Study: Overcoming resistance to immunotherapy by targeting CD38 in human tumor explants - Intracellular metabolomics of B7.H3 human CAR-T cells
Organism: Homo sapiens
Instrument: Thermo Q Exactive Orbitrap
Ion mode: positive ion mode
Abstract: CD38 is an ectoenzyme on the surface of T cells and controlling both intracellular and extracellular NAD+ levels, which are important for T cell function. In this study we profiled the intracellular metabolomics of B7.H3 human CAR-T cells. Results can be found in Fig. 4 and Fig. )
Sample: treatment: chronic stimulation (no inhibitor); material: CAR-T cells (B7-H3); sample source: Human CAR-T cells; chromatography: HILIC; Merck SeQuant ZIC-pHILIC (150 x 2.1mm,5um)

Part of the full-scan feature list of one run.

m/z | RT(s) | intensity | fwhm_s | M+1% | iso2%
273.072 | 693 | 4.8e5 | 13 | - | -
408.108 | 693 | 4.1e5 | 15 | - | -
710.795 | 693 | 2.8e5 | 42 | 46 | -
621.194 | 694 | 1.5e6 | 41 | - | -
710.508 | 694 | 1.0e6 | 37 | - | -
411.112 | 694 | 5.3e5 | 15 | 13 | -
313.065 | 694 | 4.7e5 | 11 | - | -
993.508 | 694 | 2.8e5 | 19 | - | -
145.061 | 696 | 2.2e6 | 19 | - | -
621.320 | 696 | 2.1e6 | 44 | - | -
828.091 | 696 | 1.9e6 | 43 | - | -
709.649 | 696 | 1.3e6 | 44 | - | -
828.592 | 696 | 9.1e5 | 42 | - | -
827.757 | 696 | 6.1e5 | 34 | - | -
290.146 | 696 | 4.3e5 | 12 | - | -
291.083 | 696 | 2.8e5 | 12 | - | -
229.046 | 697 | 7.8e5 | 19 | 10 | -
251.028 | 697 | 5.1e5 | 18 | - | -
304.162 | 698 | 4.9e5 | 13 | - | -
394.092 | 698 | 3.2e5 | 13 | - | -
710.365 | 699 | 2.1e6 | 43 | - | -
621.570 | 699 | 1.7e6 | 44 | - | -
827.924 | 699 | 1.5e6 | 41 | 92 | -
621.069 | 699 | 7.0e5 | 41 | - | -
710.651 | 699 | 5.9e5 | 42 | - | -
828.759 | 699 | 4.9e5 | 35 | - | -
346.088 | 699 | 3.6e5 | 16 | - | -
830.757 | 699 | 2.9e5 | 40 | - | -
993.708 | 700 | 2.3e5 | 15 | - | -
621.821 | 703 | 5.3e5 | 41 | - | -
828.258 | 704 | 2.2e6 | 40 | - | -
212.104 | 704 | 2.6e5 | 56 | - | -
293.102 | 705 | 1.9e6 | 16 | 12 | -
205.155 | 705 | 3.0e5 | 14 | - | -
311.113 | 706 | 4.5e5 | 13 | - | -
128.954 | 707 | 4.7e5 | 30 | - | -
146.165 | 707 | 3.9e5 | 28 | - | -
206.078 | 707 | 3.1e5 | 18 | - | -
712.221 | 708 | 5.3e5 | 30 | - | -
828.926 | 708 | 3.1e5 | 14 | - | -
364.099 | 710 | 1.6e6 | 15 | 13 | -
309.166 | 710 | 1.2e6 | 15 | 11 | -
386.081 | 710 | 3.8e5 | 12 | - | -
88.076 | 711 | 1.4e6 | 304 | - | -
623.319 | 712 | 2.8e5 | 23 | - | -
623.444 | 712 | 2.5e5 | 25 | - | -
369.054 | 713 | 1.8e6 | 12 | 11 | -
238.038 | 713 | 2.6e5 | 11 | - | -
174.998 | 713 | 2.5e5 | 12 | - | -
186.040 | 714 | 2.6e5 | 13 | - | -
257.077 | 715 | 5.4e5 | 12 | - | -
267.119 | 715 | 4.8e5 | 18 | - | -
641.150 | 715 | 3.6e5 | 12 | 21 | -
173.092 | 715 | 2.5e5 | 41 | - | -
616.164 | 717 | 6.9e5 | 11 | 23 | 30
195.077 | 717 | 6.3e5 | 13 | 13 | -
172.024 | 717 | 6.2e5 | 13 | - | -
265.103 | 717 | 6.0e5 | 96 | 10 | -
213.088 | 717 | 3.3e5 | 15 | - | -
712.507 | 717 | 3.2e5 | 32 | - | -
277.103 | 717 | 3.0e5 | 14 | - | -
712.650 | 717 | 2.8e5 | 26 | - | -
177.066 | 717 | 2.7e5 | 15 | - | -
220.093 | 717 | 2.7e5 | 12 | - | -
310.087 | 718 | 2.1e6 | 11 | 19 | -
613.160 | 718 | 1.3e6 | 11 | 21 | 11
228.196 | 718 | 1.1e6 | 460 | - | -
207.098 | 718 | 3.4e5 | 20 | - | -
265.067 | 718 | 2.8e5 | 9 | - | -
289.067 | 718 | 2.4e5 | 8 | - | -
123.041 | 719 | 1.6e6 | 13 | 12 | 13
484.977 | 719 | 1.0e6 | 14 | 12 | -
164.067 | 719 | 8.3e5 | 15 | 10 | 13
195.025 | 719 | 8.0e5 | 11 | 9 | 13
712.364 | 719 | 4.6e5 | 28 | - | -
308.585 | 719 | 4.0e5 | 9 | 26 | -
247.056 | 719 | 3.4e5 | 15 | - | -
170.118 | 719 | 3.2e5 | 477 | - | -
153.994 | 719 | 3.1e5 | 12 | - | -
262.051 | 719 | 2.5e5 | 16 | - | -
502.004 | 720 | 7.9e5 | 14 | 11 | -
712.078 | 720 | 3.9e5 | 59 | - | -
276.196 | 720 | 2.9e5 | 443 | - | -
319.078 | 721 | 6.5e5 | 13 | 15 | -
188.116 | 721 | 4.5e5 | 12 | 21 | -
506.960 | 723 | 2.5e5 | 16 | - | -
164.103 | 724 | 9.6e5 | 18 | - | -
375.224 | 724 | 3.4e5 | 13 | - | -
134.967 | 725 | 3.7e5 | 19 | - | -
263.088 | 726 | 5.1e5 | 14 | - | -
156.949 | 726 | 4.3e5 | 20 | - | -
249.072 | 726 | 3.5e5 | 12 | - | -
245.077 | 726 | 2.5e5 | 13 | - | -
444.033 | 727 | 5.0e5 | 15 | - | -
348.070 | 727 | 2.8e5 | 21 | - | -
201.040 | 730 | 6.9e5 | 13 | - | -
317.048 | 730 | 5.0e5 | 14 | - | -
262.888 | 732 | 3.0e5 | 8 | - | -
142.939 | 733 | 5.8e5 | 11 | - | -
164.921 | 733 | 5.3e5 | 12 | - | -
